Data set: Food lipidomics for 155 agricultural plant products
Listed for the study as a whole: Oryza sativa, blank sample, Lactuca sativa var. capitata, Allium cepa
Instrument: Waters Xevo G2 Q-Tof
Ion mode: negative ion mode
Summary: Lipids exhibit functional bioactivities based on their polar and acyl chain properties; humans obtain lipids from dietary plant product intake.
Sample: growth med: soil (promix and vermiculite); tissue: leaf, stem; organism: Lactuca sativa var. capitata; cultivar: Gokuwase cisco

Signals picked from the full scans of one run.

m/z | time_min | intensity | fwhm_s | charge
1057.7752 | 6.68 | 3.0e2 | 2 | -
951.5182 | 6.68 | 2.3e2 | 5 | -
226.8974 | 6.68 | 1.5e2 | 2 | -
870.6062 | 6.69 | 4.5e2 | 3 | -
148.0522 | 6.69 | 1.7e2 | 2 | -
543.5378 | 6.69 | 2.5e2 | 2 | -
110.0391 | 6.69 | 2.0e2 | 3 | -
1446.9433 | 6.69 | 1.7e2 | 2 | -
917.7013 | 6.69 | 1.6e2 | 3 | -
903.6805 | 6.69 | 2.3e2 | 3 | -
1085.8077 | 6.70 | 3.0e2 | 1 | -
930.6995 | 6.70 | 1.8e2 | 6 | -
195.8132 | 6.70 | 4.7e2 | 8 | -
1445.9387 | 6.70 | 3.7e2 | 2 | -
123.0553 | 6.70 | 2.5e2 | 1 | -
952.5187 | 6.70 | 2.4e2 | 3 | -
127.0539 | 6.70 | 1.8e2 | 3 | -
904.6743 | 6.71 | 4.2e2 | 3 | -
937.5241 | 6.71 | 4.2e2 | 2 | -
848.5932 | 6.71 | 3.8e2 | 2 | -
697.4594 | 6.71 | 1.7e2 | 2 | -
1441.9374 | 6.72 | 1.7e2 | 1 | 1
1444.9333 | 6.72 | 6.8e2 | 6 | -
121.0385 | 6.72 | 1.7e2 | 4 | -
199.8051 | 6.72 | 5.0e2 | 1 | -
219.8489 | 6.73 | 3.5e2 | 2 | -
134.0325 | 6.73 | 1.5e2 | 3 | -
848.6048 | 6.73 | 4.1e2 | 2 | 1
916.6965 | 6.73 | 3.1e2 | 4 | -
106.0426 | 6.73 | 2.6e2 | 2 | -
803.5501 | 6.74 | 2.2e2 | 2 | -
174.9582 | 6.74 | 1.9e2 | 2 | -
763.5855 | 6.74 | 2.9e2 | 1 | -
696.4733 | 6.74 | 2.6e2 | 2 | -
534.4997 | 6.74 | 6.1e2 | 7 | -
848.5933 | 6.74 | 3.0e2 | 3 | -
320.7193 | 6.74 | 2.3e2 | 2 | -
842.5945 | 6.75 | 3.6e2 | 4 | -
124.0508 | 6.75 | 2.2e2 | 3 | -
940.5375 | 6.75 | 1.5e2 | 3 | -
142.8853 | 6.75 | 2.7e2 | 6 | -
1005.7559 | 6.75 | 1.9e2 | 2 | -
467.4055 | 6.75 | 1.7e2 | 2 | -
197.8072 | 6.76 | 5.2e2 | 5 | -
123.0589 | 6.76 | 1.8e2 | 2 | -
870.6141 | 6.76 | 4.5e2 | 3 | -
1442.9168 | 6.76 | 2.0e2 | 2 | -
199.8059 | 6.77 | 2.9e2 | 4 | -
697.4701 | 6.77 | 2.2e2 | 4 | -
917.7011 | 6.77 | 1.9e2 | 2 | -
669.4502 | 6.77 | 5.6e2 | 2 | -
914.6799 | 6.77 | 2.6e2 | 2 | -
942.7174 | 6.77 | 2.1e2 | 2 | -
670.4445 | 6.77 | 1.6e2 | 2 | -
1446.9640 | 6.78 | 3.6e2 | 2 | -
1036.7994 | 6.78 | 2.6e2 | 2 | -
842.5790 | 6.78 | 2.4e2 | 2 | -
187.9436 | 6.78 | 1.8e2 | 3 | -
916.7123 | 6.79 | 2.7e2 | 2 | -
1008.7860 | 6.79 | 2.6e2 | 2 | -
1467.9264 | 6.79 | 1.5e2 | 2 | -
1096.7666 | 6.79 | 2.3e2 | 2 | -
693.4565 | 6.79 | 5.2e2 | 2 | -
871.6258 | 6.79 | 2.5e2 | 4 | -
645.5738 | 6.79 | 2.4e2 | 3 | -
939.5295 | 6.79 | 1.7e2 | 2 | -
534.4912 | 6.80 | 2.8e2 | 4 | -
219.8473 | 6.80 | 2.5e2 | 2 | -
793.4253 | 6.80 | 2.2e2 | 2 | -
670.4573 | 6.80 | 2.0e2 | 3 | -
951.5001 | 6.81 | 3.8e2 | 1 | -
697.4919 | 6.81 | 2.4e2 | 1 | -
1132.7520 | 6.81 | 1.5e2 | 4 | -
1447.9393 | 6.82 | 4.6e2 | 2 | -
672.4743 | 6.82 | 3.6e2 | 3 | -
481.4832 | 6.82 | 3.1e2 | 2 | -
1036.7695 | 6.82 | 2.6e2 | 3 | -
142.8819 | 6.82 | 1.7e2 | 3 | -
693.4546 | 6.82 | 5.7e2 | 5 | -
194.9276 | 6.82 | 1.9e2 | 3 | -
127.0488 | 6.82 | 1.7e2 | 2 | -
696.4613 | 6.83 | 5.5e2 | 3 | -
914.6816 | 6.83 | 3.6e2 | 3 | -
722.4701 | 6.83 | 1.9e2 | 3 | -
870.6171 | 6.83 | 6.0e2 | 2 | -
1441.8888 | 6.83 | 2.6e2 | 2 | -
481.4931 | 6.83 | 2.5e2 | 3 | -
1419.9058 | 6.83 | 2.0e2 | 2 | -
1443.9291 | 6.84 | 6.1e2 | 8 | -
938.5315 | 6.84 | 3.6e2 | 2 | -
485.2855 | 6.84 | 2.2e2 | 3 | -
842.5943 | 6.84 | 2.2e2 | 2 | -
943.7270 | 6.84 | 3.2e2 | 2 | -
1448.9558 | 6.84 | 2.0e2 | 3 | -
197.8096 | 6.85 | 6.6e2 | 11 | -
916.6970 | 6.85 | 2.3e2 | 2 | -
763.5867 | 6.85 | 2.3e2 | 2 | -
697.4681 | 6.85 | 2.1e2 | 2 | -
769.4291 | 6.85 | 2.6e2 | 2 | -
130.0412 | 6.85 | 2.5e2 | 2 | -
